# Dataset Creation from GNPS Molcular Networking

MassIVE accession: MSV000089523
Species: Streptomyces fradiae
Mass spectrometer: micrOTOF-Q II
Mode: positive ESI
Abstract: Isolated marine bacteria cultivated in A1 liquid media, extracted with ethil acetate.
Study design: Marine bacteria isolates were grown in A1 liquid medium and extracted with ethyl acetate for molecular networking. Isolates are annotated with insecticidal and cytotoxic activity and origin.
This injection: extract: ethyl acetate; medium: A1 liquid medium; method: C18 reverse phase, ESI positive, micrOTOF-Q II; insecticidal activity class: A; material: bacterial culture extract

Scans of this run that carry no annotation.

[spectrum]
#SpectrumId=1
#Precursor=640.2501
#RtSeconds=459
[275.095, 5] / [311.096, 9] / [327.154, 6] / [333.106, 10] / [403.146, 5]
[405.123, 5] / [407.137, 7] / [430.328, 8] / [605.213, 6] / [623.219, 7]
[637.212, 5] / [638.269, 7] / [638.418, 5] / [640.247, 100]

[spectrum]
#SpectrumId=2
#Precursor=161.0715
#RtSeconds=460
[92.018, 11] / [103.045, 11] / [104.046, 18] / [105.054, 10] / [108.053, 14]
[115.053, 22] / [118.055, 15] / [120.041, 21] / [121.042, 15] / [131.076, 11]
[133.073, 14] / [134.061, 22] / [143.055, 12] / [161.073, 100]

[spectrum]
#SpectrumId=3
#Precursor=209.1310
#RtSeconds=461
[98.055, 100] / [103.050, 81] / [107.047, 30] / [108.055, 27] / [109.074, 52]
[111.085, 72] / [114.092, 47] / [115.058, 57] / [120.079, 52] / [124.109, 74]
[125.071, 47] / [126.130, 42] / [152.060, 31] / [153.136, 94]

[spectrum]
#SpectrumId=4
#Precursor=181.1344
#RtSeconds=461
[94.063, 13] / [107.999, 16] / [109.009, 100] / [110.009, 13] / [115.062, 15]
[116.059, 5] / [118.062, 12] / [119.044, 7] / [121.011, 9] / [132.043, 6]
[134.002, 7] / [136.021, 18] / [137.033, 5] / [164.011, 10]

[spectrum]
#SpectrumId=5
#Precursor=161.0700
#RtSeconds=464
[89.031, 60] / [91.045, 39] / [93.032, 52] / [104.044, 91] / [108.039, 46]
[115.048, 30] / [116.056, 48] / [118.052, 90] / [120.052, 58] / [121.036, 47]
[127.044, 50] / [132.074, 60] / [133.071, 100] / [134.056, 77]

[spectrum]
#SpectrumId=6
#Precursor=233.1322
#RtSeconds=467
[83.052, 51] / [90.032, 52] / [101.002, 54] / [104.048, 47] / [106.059, 74]
[115.052, 88] / [119.055, 75] / [127.038, 47] / [130.071, 93] / [131.062, 100]
[132.070, 57] / [146.056, 49] / [151.065, 49] / [215.083, 46]

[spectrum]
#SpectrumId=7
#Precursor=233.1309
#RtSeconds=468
[91.053, 78] / [97.030, 41] / [105.062, 53] / [105.849, 49] / [107.045, 42]
[115.055, 49] / [116.050, 57] / [120.087, 61] / [130.061, 100] / [137.068, 39]
[144.077, 47] / [146.063, 56] / [149.076, 44] / [150.086, 58]

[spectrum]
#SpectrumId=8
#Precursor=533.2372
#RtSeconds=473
[285.101, 2] / [286.107, 2] / [295.118, 2] / [300.124, 2] / [311.111, 3]
[317.164, 2] / [322.113, 22] / [323.104, 6] / [324.106, 3] / [365.142, 2]
[513.148, 2] / [516.181, 2] / [531.205, 4] / [533.236, 100]

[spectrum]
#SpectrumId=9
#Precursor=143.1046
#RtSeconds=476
[104.858, 16] / [112.023, 81] / [113.024, 100] / [126.029, 7]

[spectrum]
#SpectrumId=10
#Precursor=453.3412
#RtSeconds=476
[96.074, 9] / [103.046, 7] / [114.093, 10] / [121.020, 10] / [288.118, 7]
[316.138, 7] / [320.112, 7] / [322.254, 7] / [410.163, 11] / [435.326, 43]
[436.333, 10] / [437.187, 8] / [451.187, 19] / [453.341, 100]

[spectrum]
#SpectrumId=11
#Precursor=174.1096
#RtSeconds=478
[57.088, 7] / [91.049, 9] / [96.035, 10] / [97.007, 4] / [102.044, 9]
[103.053, 67] / [104.045, 17] / [116.061, 5] / [117.060, 5] / [120.044, 7]
[130.061, 100] / [131.083, 10] / [132.098, 6] / [158.078, 9]

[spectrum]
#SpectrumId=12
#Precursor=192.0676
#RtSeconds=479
[91.049, 76] / [94.050, 27] / [102.049, 39] / [103.051, 88] / [104.050, 81]
[106.057, 46] / [109.073, 64] / [117.055, 79] / [118.062, 81] / [119.050, 38]
[130.066, 100] / [132.042, 28] / [133.058, 40] / [147.054, 39]

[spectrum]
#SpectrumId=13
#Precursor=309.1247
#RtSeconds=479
[103.053, 9] / [105.065, 8] / [107.072, 6] / [118.067, 7] / [119.079, 6]
[121.094, 10] / [130.063, 11] / [134.063, 6] / [135.065, 4] / [263.130, 4]
[281.123, 5] / [291.100, 7] / [293.145, 8] / [309.123, 100]

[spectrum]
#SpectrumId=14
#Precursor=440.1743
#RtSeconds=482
[102.086, 30] / [122.066, 28] / [123.071, 26] / [243.131, 10] / [265.110, 83]
[266.123, 7] / [267.102, 7] / [283.119, 20] / [296.125, 9] / [323.110, 13]
[325.117, 8] / [422.160, 13] / [438.216, 20] / [440.174, 100]

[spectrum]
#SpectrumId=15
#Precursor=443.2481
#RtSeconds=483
[100.038, 26] / [102.088, 100] / [103.096, 9] / [120.073, 9] / [123.073, 8]
[144.098, 9] / [243.123, 12] / [267.101, 8] / [283.131, 27] / [284.130, 7]
[285.126, 6] / [323.134, 6] / [424.149, 11] / [441.178, 22]

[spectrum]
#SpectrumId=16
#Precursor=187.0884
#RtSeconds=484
[91.050, 37] / [94.023, 51] / [102.043, 64] / [104.056, 94] / [105.025, 37]
[113.037, 49] / [114.031, 46] / [115.055, 89] / [116.047, 100] / [120.035, 52]
[130.065, 69] / [131.064, 58] / [158.107, 45] / [159.099, 40]

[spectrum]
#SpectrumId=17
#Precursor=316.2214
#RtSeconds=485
[102.089, 100] / [103.088, 11] / [118.061, 8] / [121.061, 12] / [156.100, 16]
[256.145, 7] / [274.212, 36] / [297.110, 7] / [298.118, 17] / [298.203, 18]
[299.192, 8] / [300.115, 8] / [314.149, 10] / [316.219, 83]

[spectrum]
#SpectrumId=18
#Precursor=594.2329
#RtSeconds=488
[130.079, 12] / [258.122, 20] / [281.111, 10] / [311.122, 11] / [324.114, 10]
[325.101, 11] / [454.168, 12] / [465.155, 100] / [466.147, 27] / [467.162, 11]
[533.212, 19] / [592.195, 19] / [592.370, 13] / [594.238, 31]

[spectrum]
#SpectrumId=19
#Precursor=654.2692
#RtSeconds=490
[293.086, 2] / [327.085, 2] / [334.103, 2] / [336.100, 2] / [338.108, 2]
[340.127, 1] / [356.088, 2] / [380.122, 2] / [437.153, 2] / [619.252, 6]
[637.261, 7] / [638.265, 2] / [652.267, 6] / [654.265, 100]

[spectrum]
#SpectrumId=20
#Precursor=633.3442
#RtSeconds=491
[100.070, 13] / [102.088, 11] / [114.090, 11] / [126.051, 8] / [317.141, 7]
[369.220, 6] / [399.219, 67] / [400.223, 22] / [434.230, 7] / [435.242, 100]
[436.248, 18] / [517.257, 7] / [631.219, 7] / [633.336, 22]

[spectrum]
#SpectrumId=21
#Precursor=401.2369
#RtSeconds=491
[108.041, 37] / [119.051, 37] / [265.072, 34] / [271.069, 38] / [314.127, 37]
[324.134, 38] / [337.121, 46] / [339.135, 49] / [381.149, 40] / [382.148, 87]
[383.140, 98] / [384.085, 40] / [399.165, 100] / [399.351, 42]

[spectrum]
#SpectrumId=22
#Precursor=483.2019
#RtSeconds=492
[270.075, 11] / [271.097, 6] / [275.123, 8] / [283.091, 8] / [299.107, 7]
[309.093, 6] / [310.094, 20] / [311.085, 7] / [327.106, 8] / [378.123, 29]
[379.116, 11] / [465.189, 11] / [481.252, 25] / [483.205, 100]

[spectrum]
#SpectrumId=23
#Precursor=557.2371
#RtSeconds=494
[308.113, 30] / [336.107, 100] / [337.112, 35] / [338.121, 18] / [339.125, 17]
[340.099, 20] / [344.154, 16] / [345.115, 19] / [346.134, 18] / [347.065, 20]
[428.154, 38] / [429.140, 18] / [555.236, 32] / [557.233, 36]

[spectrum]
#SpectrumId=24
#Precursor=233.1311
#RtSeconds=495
[91.052, 30] / [100.077, 56] / [101.017, 24] / [103.052, 33] / [109.083, 57]
[110.062, 100] / [115.052, 24] / [119.038, 25] / [124.034, 23] / [136.079, 26]
[137.082, 38] / [138.054, 63] / [145.071, 46] / [174.995, 21]

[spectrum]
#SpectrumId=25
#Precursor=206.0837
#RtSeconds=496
[91.047, 69] / [94.061, 74] / [104.049, 86] / [106.051, 69] / [107.058, 78]
[109.096, 85] / [115.048, 52] / [116.039, 58] / [122.016, 70] / [123.060, 100]
[130.076, 49] / [131.070, 78] / [132.072, 87] / [144.043, 76]

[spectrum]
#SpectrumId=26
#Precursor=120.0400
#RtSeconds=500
[53.806, 38] / [92.047, 100] / [103.199, 6] / [113.848, 8]

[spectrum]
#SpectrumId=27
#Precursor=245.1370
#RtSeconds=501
[91.050, 8] / [97.044, 4] / [98.053, 18] / [103.052, 79] / [104.056, 7]
[105.066, 5] / [112.025, 7] / [120.079, 100] / [121.081, 6] / [125.067, 6]
[131.047, 3] / [137.069, 4] / [153.065, 7] / [154.073, 15]

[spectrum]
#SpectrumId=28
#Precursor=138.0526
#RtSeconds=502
[92.045, 25] / [93.044, 7] / [102.056, 6] / [111.059, 3] / [120.044, 100]
[121.045, 21]

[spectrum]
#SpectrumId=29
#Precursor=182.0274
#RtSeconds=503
[92.043, 5] / [94.058, 8] / [96.062, 5] / [98.002, 9] / [107.059, 7]
[110.007, 100] / [111.011, 37] / [111.085, 6] / [112.043, 5] / [115.043, 11]
[120.046, 5] / [137.100, 9] / [163.118, 12] / [164.018, 8]

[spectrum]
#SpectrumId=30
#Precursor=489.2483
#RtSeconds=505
[98.055, 10] / [103.052, 9] / [112.024, 3] / [120.079, 100] / [121.082, 8]
[125.070, 4] / [126.074, 4] / [131.049, 5] / [148.075, 4] / [153.065, 6]
[154.074, 66] / [155.076, 5] / [172.112, 8] / [245.135, 6]
